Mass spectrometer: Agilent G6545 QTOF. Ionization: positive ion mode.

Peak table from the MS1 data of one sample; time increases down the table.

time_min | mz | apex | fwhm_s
4.43 | 509.106 | 3.1e3 | 3
4.44 | 587.174 | 5.2e3 | 6
4.44 | 591.072 | 4.4e3 | 5
4.44 | 679.221 | 3.7e3 | 4
4.45 | 563.173 | 1.0e4 | 4
4.45 | 630.104 | 5.9e3 | 5
4.45 | 674.129 | 5.3e3 | 4
4.45 | 667.286 | 4.5e3 | 4
4.45 | 539.187 | 4.3e3 | 4
4.45 | 232.206 | 3.0e3 | 4
4.46 | 566.187 | 1.3e4 | 4
4.46 | 531.278 | 9.3e3 | 6
4.46 | 301.108 | 7.7e3 | 4
4.46 | 544.142 | 6.3e3 | 5
4.46 | 153.055 | 5.0e3 | 4
4.46 | 587.113 | 4.2e3 | 4
4.46 | 633.289 | 3.1e3 | 3
4.47 | 560.286 | 1.3e4 | 4
4.47 | 439.194 | 7.4e3 | 4
4.47 | 731.216 | 6.5e3 | 3
4.47 | 717.164 | 5.7e3 | 4
4.47 | 733.128 | 3.2e3 | 4
4.47 | 552.103 | 2.9e3 | 2
4.48 | 531.112 | 1.7e4 | 3
4.48 | 387.322 | 8.8e3 | 3
4.48 | 500.265 | 5.8e3 | 3
4.48 | 201.007 | 5.1e3 | 19
4.48 | 1087.230 | 4.2e3 | 3
4.48 | 284.260 | 3.1e3 | 3
4.48 | 671.196 | 3.1e3 | 3
4.49 | 123.044 | 1.1e4 | 5
4.49 | 1059.273 | 9.7e3 | 3
4.49 | 641.083 | 9.1e3 | 4
4.49 | 371.097 | 7.9e3 | 4
4.49 | 321.045 | 6.7e3 | 3
4.49 | 657.054 | 5.9e3 | 4
4.49 | 109.065 | 5.2e3 | 4
4.49 | 471.097 | 5.0e3 | 4
4.49 | 313.107 | 4.0e3 | 4
4.49 | 216.980 | 3.4e3 | 5
4.49 | 483.129 | 2.9e3 | 3
4.49 | 621.267 | 2.8e3 | 3
4.50 | 279.053 | 1.4e4 | 4
4.50 | 573.070 | 1.3e4 | 4
4.50 | 589.113 | 5.5e3 | 4
4.50 | 161.059 | 5.5e3 | 4
4.50 | 501.140 | 4.2e3 | 4
4.50 | 147.044 | 3.9e3 | 4
4.50 | 471.220 | 3.0e3 | 3
4.50 | 309.045 | 2.9e3 | 4
4.50 | 531.197 | 2.8e3 | 3
4.50 | 814.413 | 9.3e3 | 3
4.50 | 473.145 | 8.6e3 | 3
4.50 | 564.134 | 7.0e3 | 4
4.50 | 407.711 | 2.8e3 | 3
4.51 | 286.275 | 7.4e3 | 3
4.51 | 495.126 | 4.6e3 | 4
4.51 | 563.114 | 4.0e3 | 6
4.51 | 175.521 | 3.0e3 | 4
4.52 | 366.006 | 1.0e4 | 4
4.52 | 155.008 | 9.4e3 | 4
4.52 | 309.008 | 5.6e3 | 3
4.52 | 183.508 | 3.5e3 | 4
4.52 | 324.980 | 3.0e3 | 4
4.53 | 807.426 | 1.8e4 | 3
4.53 | 542.261 | 5.0e3 | 4
4.53 | 153.019 | 3.7e3 | 4
4.53 | 547.252 | 3.3e3 | 8
4.54 | 505.136 | 1.4e4 | 3
4.54 | 394.206 | 7.5e3 | 3
4.54 | 395.213 | 6.3e3 | 4
4.54 | 257.081 | 5.4e3 | 3
4.54 | 527.116 | 4.9e3 | 4
4.54 | 202.217 | 3.8e3 | 4
4.54 | 422.185 | 3.3e3 | 3
4.55 | 143.040 | 8.6e3 | 14
4.55 | 122.071 | 5.4e3 | 19
4.55 | 409.304 | 4.9e3 | 7
4.55 | 819.428 | 4.7e3 | 3
4.55 | 115.979 | 4.3e3 | 13
4.55 | 299.110 | 3.3e3 | 7
4.56 | 140.952 | 6.6e3 | 18
4.56 | 579.135 | 5.9e3 | 3
4.56 | 323.269 | 3.7e3 | 3
4.57 | 131.930 | 3.6e3 | 9
4.58 | 297.040 | 6.3e3 | 3
4.58 | 640.038 | 2.9e3 | 3
4.59 | 567.075 | 1.0e4 | 3
4.59 | 128.019 | 4.2e3 | 14
4.59 | 230.890 | 4.1e3 | 6
4.59 | 179.991 | 2.8e3 | 12
4.60 | 143.997 | 1.8e4 | 14
4.60 | 125.986 | 1.4e4 | 15
4.60 | 175.114 | 4.3e3 | 2
4.60 | 285.279 | 3.4e3 | 13
4.60 | 214.918 | 3.3e3 | 6
4.60 | 399.369 | 5.7e3 | 3
4.60 | 356.327 | 5.0e3 | 4
4.60 | 186.008 | 3.7e3 | 18
4.60 | 813.400 | 3.3e3 | 5
4.60 | 396.017 | 2.9e3 | 3
4.61 | 451.194 | 8.7e3 | 3
4.61 | 159.969 | 7.8e3 | 14
4.61 | 621.531 | 3.7e3 | 3
4.61 | 194.154 | 2.8e3 | 4
4.62 | 465.161 | 8.3e3 | 2
4.62 | 641.110 | 3.8e3 | 3
4.62 | 636.155 | 2.8e3 | 2
4.63 | 616.124 | 7.4e3 | 2
4.63 | 812.397 | 6.6e3 | 5
4.63 | 613.114 | 6.3e3 | 3
4.63 | 597.151 | 5.4e3 | 3
4.63 | 781.194 | 4.1e3 | 2
4.63 | 544.347 | 4.0e3 | 8
4.63 | 575.151 | 3.0e3 | 2
4.64 | 559.141 | 1.1e4 | 2
4.64 | 239.071 | 9.6e3 | 3
4.64 | 483.184 | 9.0e3 | 2
4.64 | 575.098 | 8.9e3 | 10
4.64 | 865.372 | 7.6e3 | 2
4.64 | 201.007 | 7.6e3 | 10
4.64 | 572.213 | 6.9e3 | 10
4.64 | 630.079 | 6.3e3 | 10
4.64 | 459.184 | 5.8e3 | 2
4.64 | 552.103 | 5.0e3 | 8
4.64 | 513.230 | 3.9e3 | 7
4.64 | 642.314 | 2.9e3 | 3
4.64 | 911.293 | 2.7e3 | 3
4.65 | 240.079 | 1.5e4 | 2
4.65 | 429.173 | 1.3e4 | 4
4.65 | 920.264 | 1.2e4 | 2
4.65 | 664.317 | 1.0e4 | 6
4.65 | 828.428 | 8.1e3 | 3
4.65 | 405.082 | 5.3e3 | 4
4.65 | 553.170 | 4.9e3 | 3
4.65 | 977.194 | 4.6e3 | 2
4.65 | 287.055 | 4.2e3 | 5
4.65 | 440.119 | 3.8e3 | 4
4.65 | 604.275 | 9.6e3 | 6
4.65 | 299.091 | 7.1e3 | 3
4.65 | 616.203 | 6.0e3 | 7
4.65 | 702.203 | 5.5e3 | 6
4.65 | 387.322 | 4.6e3 | 3
4.65 | 489.139 | 3.8e3 | 6
4.66 | 447.131 | 9.0e3 | 5
4.66 | 302.074 | 7.7e3 | 7
4.66 | 253.050 | 4.6e3 | 6
4.66 | 158.036 | 2.8e3 | 4
4.67 | 212.201 | 1.7e4 | 4
4.67 | 213.055 | 1.1e4 | 6
4.67 | 153.018 | 7.0e3 | 5
4.67 | 214.061 | 4.9e3 | 6
4.67 | 133.064 | 3.2e3 | 7
4.67 | 149.023 | 2.9e3 | 7
4.67 | 269.045 | 2.8e3 | 5
4.68 | 307.058 | 1.1e4 | 8
4.68 | 578.187 | 1.1e4 | 4
4.68 | 229.086 | 9.9e3 | 6
4.68 | 573.088 | 9.1e3 | 8
4.68 | 152.011 | 8.5e3 | 5
4.68 | 401.178 | 6.3e3 | 5
4.68 | 241.050 | 5.3e3 | 5
4.68 | 511.121 | 4.9e3 | 7
4.68 | 124.016 | 3.7e3 | 6
4.68 | 933.300 | 3.6e3 | 6
4.68 | 566.309 | 3.6e3 | 6
4.68 | 469.110 | 3.1e3 | 7
4.68 | 118.041 | 3.0e3 | 6
4.68 | 396.223 | 2.9e3 | 3
4.69 | 574.265 | 2.0e4 | 4
4.69 | 515.115 | 1.2e4 | 5
4.69 | 480.244 | 1.1e4 | 3
4.69 | 494.166 | 1.1e4 | 4
4.69 | 306.556 | 8.7e3 | 8
4.69 | 1047.235 | 5.2e3 | 5
4.69 | 510.161 | 4.2e3 | 4
4.69 | 501.230 | 2.9e3 | 12
4.70 | 1031.242 | 1.2e4 | 4
4.70 | 531.145 | 8.6e3 | 5
4.70 | 729.357 | 3.0e3 | 4
4.70 | 560.342 | 4.3e3 | 5
4.70 | 501.174 | 3.6e3 | 3
4.71 | 544.254 | 4.5e3 | 4
4.71 | 320.295 | 4.4e3 | 4
4.71 | 640.332 | 3.8e3 | 4
4.71 | 616.318 | 3.7e3 | 4
4.71 | 112.051 | 3.1e3 | 10
4.71 | 707.365 | 2.9e3 | 4
4.72 | 621.229 | 1.3e4 | 8
4.72 | 545.106 | 5.2e3 | 4
4.72 | 603.093 | 4.8e3 | 10
4.72 | 524.176 | 4.3e3 | 4
4.72 | 573.216 | 4.3e3 | 5
4.72 | 323.023 | 3.4e3 | 9
4.73 | 635.244 | 5.8e3 | 6
4.73 | 287.008 | 5.4e3 | 9
4.73 | 732.359 | 5.4e3 | 5
4.73 | 421.390 | 5.2e3 | 5
4.73 | 315.086 | 4.1e3 | 8
4.73 | 252.145 | 3.3e3 | 9
4.73 | 243.018 | 2.9e3 | 9
4.74 | 563.138 | 6.7e3 | 6
4.74 | 497.235 | 5.8e3 | 3
4.74 | 627.071 | 5.1e3 | 9
4.74 | 560.119 | 3.0e3 | 2
4.75 | 612.103 | 1.6e4 | 6
4.75 | 499.215 | 1.2e4 | 4
4.75 | 525.194 | 1.1e4 | 3
4.75 | 781.194 | 7.0e3 | 3
4.75 | 596.125 | 4.7e3 | 9
4.75 | 486.306 | 3.2e3 | 3
4.75 | 616.124 | 7.0e3 | 5
4.75 | 826.412 | 6.7e3 | 3
4.75 | 599.079 | 6.3e3 | 3
4.75 | 577.094 | 5.8e3 | 4
4.75 | 697.201 | 3.4e3 | 3
4.75 | 606.348 | 3.2e3 | 6
4.76 | 313.071 | 7.7e3 | 7
4.76 | 591.279 | 3.6e3 | 5
4.76 | 634.343 | 3.1e3 | 7
4.77 | 331.082 | 4.1e3 | 5
4.77 | 627.242 | 3.5e3 | 4
4.77 | 151.039 | 3.4e3 | 7
4.78 | 619.130 | 1.4e4 | 4
4.78 | 641.111 | 1.2e4 | 3
4.78 | 673.049 | 3.0e3 | 3
4.79 | 636.155 | 1.3e4 | 4
4.79 | 605.261 | 7.7e3 | 3
4.79 | 539.421 | 4.5e3 | 4
4.80 | 589.210 | 1.6e4 | 3
4.80 | 605.179 | 3.0e3 | 4
4.80 | 577.112 | 2.8e3 | 2
4.81 | 396.017 | 1.5e4 | 4
4.81 | 584.255 | 1.5e4 | 3
4.81 | 286.048 | 1.2e4 | 4
4.81 | 323.053 | 1.1e4 | 4
4.81 | 623.117 | 1.1e4 | 3
4.81 | 465.161 | 9.9e3 | 4
4.81 | 595.200 | 7.1e3 | 3
4.81 | 339.022 | 6.9e3 | 4
4.81 | 447.150 | 5.1e3 | 4
4.81 | 241.050 | 4.2e3 | 4
4.81 | 190.526 | 4.0e3 | 4
4.81 | 269.045 | 3.4e3 | 5
4.81 | 615.171 | 2.8e3 | 4
4.81 | 229.050 | 2.7e3 | 4
4.82 | 590.240 | 9.8e3 | 3
4.82 | 170.013 | 8.6e3 | 4
4.82 | 511.122 | 5.4e3 | 3
4.82 | 198.513 | 5.3e3 | 4
4.82 | 140.002 | 4.7e3 | 5
4.82 | 154.000 | 4.5e3 | 4
4.82 | 385.024 | 3.7e3 | 4
4.82 | 527.089 | 3.1e3 | 10
4.83 | 266.173 | 1.4e4 | 4
4.83 | 342.179 | 1.3e4 | 4
4.83 | 244.191 | 6.7e3 | 3
4.83 | 117.935 | 3.5e3 | 120
4.83 | 320.198 | 3.2e3 | 4
4.84 | 226.181 | 1.5e4 | 4
4.84 | 579.143 | 4.6e3 | 4
4.84 | 578.150 | 8.2e3 | 5
4.84 | 110.009 | 7.5e3 | 121
4.84 | 186.222 | 4.8e3 | 4
4.84 | 257.248 | 3.3e3 | 124
4.85 | 605.105 | 9.7e3 | 3
4.85 | 630.239 | 3.2e3 | 4
4.86 | 299.055 | 1.8e4 | 4
4.86 | 671.057 | 1.6e4 | 4
4.86 | 687.028 | 1.3e4 | 4
4.86 | 334.213 | 8.9e3 | 4
4.86 | 677.071 | 3.5e3 | 4
4.87 | 351.239 | 7.2e3 | 4
4.87 | 336.033 | 6.1e3 | 4
4.87 | 392.267 | 4.5e3 | 4
4.87 | 285.279 | 3.7e3 | 44
4.88 | 318.280 | 9.6e3 | 4
4.88 | 372.169 | 3.0e3 | 5
4.89 | 606.124 | 4.2e3 | 3
4.89 | 445.075 | 8.5e3 | 7
4.90 | 515.116 | 1.2e4 | 4
4.90 | 510.161 | 4.2e3 | 4
4.90 | 321.254 | 3.1e3 | 4
4.92 | 455.168 | 4.4e3 | 4
4.92 | 613.133 | 2.8e3 | 5
4.93 | 529.098 | 3.4e3 | 5
4.93 | 431.095 | 3.3e3 | 7
4.93 | 120.024 | 3.1e3 | 92
4.94 | 281.045 | 4.6e3 | 4
4.94 | 636.120 | 2.8e3 | 6
4.94 | 251.734 | 6.8e3 | 5
4.94 | 569.064 | 6.6e3 | 3
4.94 | 530.105 | 6.3e3 | 4
4.94 | 709.380 | 5.9e3 | 4
4.94 | 502.459 | 3.2e3 | 4
4.95 | 282.052 | 7.3e3 | 4
4.95 | 366.098 | 4.4e3 | 4
4.97 | 278.212 | 4.1e3 | 5
4.97 | 840.429 | 3.1e3 | 4
4.98 | 123.966 | 5.9e3 | 121
4.99 | 465.162 | 1.8e4 | 4
4.99 | 619.130 | 1.2e4 | 5
4.99 | 302.103 | 6.2e3 | 3
4.99 | 619.162 | 5.2e3 | 4
4.99 | 447.150 | 4.1e3 | 4
4.99 | 221.162 | 4.0e3 | 4
4.99 | 641.110 | 3.9e3 | 5
4.99 | 589.214 | 2.9e3 | 4
4.99 | 217.107 | 2.9e3 | 35
5.00 | 603.197 | 4.9e3 | 3
5.01 | 569.127 | 9.3e3 | 4
5.01 | 585.101 | 4.2e3 | 3
5.01 | 239.090 | 3.6e3 | 28
5.03 | 460.218 | 3.0e3 | 4
5.04 | 355.058 | 5.4e3 | 4
5.05 | 143.040 | 9.1e3 | 91
5.05 | 137.964 | 5.4e3 | 101
5.06 | 261.110 | 1.3e4 | 5
5.06 | 125.964 | 3.1e3 | 61
5.07 | 707.365 | 5.0e3 | 4
5.07 | 435.163 | 3.4e3 | 4
5.07 | 595.172 | 3.4e3 | 3
5.08 | 430.207 | 4.7e3 | 4
5.09 | 603.975 | 4.2e3 | 3
5.09 | 604.968 | 2.8e3 | 4
5.09 | 257.081 | 4.6e3 | 4
5.09 | 604.177 | 3.5e3 | 3
5.10 | 612.781 | 3.9e3 | 3
5.10 | 613.774 | 3.6e3 | 3
5.10 | 612.983 | 3.3e3 | 3
5.10 | 612.580 | 3.2e3 | 3
5.11 | 621.788 | 4.1e3 | 3
5.11 | 621.587 | 4.0e3 | 3
5.11 | 708.250 | 3.5e3 | 4
5.11 | 622.780 | 3.0e3 | 3
5.11 | 620.794 | 2.9e3 | 3
5.11 | 622.378 | 2.8e3 | 3
5.11 | 713.205 | 2.8e3 | 4
5.12 | 225.055 | 1.0e4 | 4
5.12 | 253.050 | 9.5e3 | 4
5.12 | 341.114 | 7.7e3 | 5
5.12 | 161.008 | 6.7e3 | 4
5.12 | 367.013 | 5.2e3 | 4
5.12 | 622.580 | 4.0e3 | 3
5.12 | 382.985 | 3.3e3 | 4
5.12 | 621.386 | 3.0e3 | 3
5.12 | 605.294 | 2.9e3 | 8
5.12 | 621.988 | 2.9e3 | 3
5.12 | 772.474 | 2.9e3 | 3
5.12 | 146.002 | 2.8e3 | 3
5.13 | 321.016 | 1.1e4 | 5
5.13 | 630.392 | 5.1e3 | 3
5.14 | 285.074 | 1.5e4 | 5
5.14 | 631.196 | 4.9e3 | 5
5.14 | 630.592 | 4.8e3 | 3
5.14 | 132.004 | 4.3e3 | 120
5.14 | 631.384 | 3.9e3 | 3
5.14 | 630.191 | 3.8e3 | 4
5.14 | 631.586 | 3.5e3 | 3
5.14 | 629.601 | 3.2e3 | 3
5.14 | 648.359 | 2.9e3 | 5
5.14 | 632.376 | 2.7e3 | 4
5.14 | 657.077 | 1.2e4 | 4
5.14 | 673.049 | 7.1e3 | 4
5.14 | 640.388 | 4.3e3 | 3
5.14 | 638.205 | 3.9e3 | 3
5.14 | 638.997 | 3.8e3 | 3
5.14 | 663.093 | 3.4e3 | 4
5.15 | 639.198 | 5.8e3 | 3
5.15 | 639.397 | 4.9e3 | 3
5.15 | 640.190 | 3.9e3 | 4
5.15 | 639.991 | 3.2e3 | 3
5.15 | 616.260 | 2.8e3 | 4
5.16 | 648.003 | 5.7e3 | 3
5.16 | 648.202 | 5.1e3 | 3
5.16 | 648.995 | 4.6e3 | 4
5.16 | 647.802 | 3.9e3 | 3
5.16 | 647.212 | 3.7e3 | 3
5.16 | 805.493 | 3.0e3 | 3
5.16 | 275.201 | 2.8e3 | 5
5.17 | 327.264 | 6.9e3 | 4
5.17 | 656.807 | 5.4e3 | 4
5.17 | 647.011 | 4.0e3 | 3
5.17 | 649.196 | 3.6e3 | 3
5.17 | 648.796 | 3.5e3 | 3
5.17 | 648.401 | 3.3e3 | 3
5.17 | 292.227 | 2.9e3 | 4
5.18 | 657.801 | 5.5e3 | 2
5.18 | 657.009 | 4.9e3 | 3
5.18 | 656.608 | 4.1e3 | 3
5.18 | 658.002 | 3.8e3 | 4
5.18 | 657.601 | 3.1e3 | 3
5.18 | 658.200 | 2.8e3 | 3
5.18 | 655.816 | 4.2e3 | 3
5.18 | 664.621 | 3.8e3 | 3
5.18 | 582.330 | 3.3e3 | 7
5.18 | 657.207 | 3.2e3 | 3
5.18 | 656.017 | 3.2e3 | 3
5.18 | 666.014 | 3.1e3 | 3
5.18 | 551.171 | 3.1e3 | 3
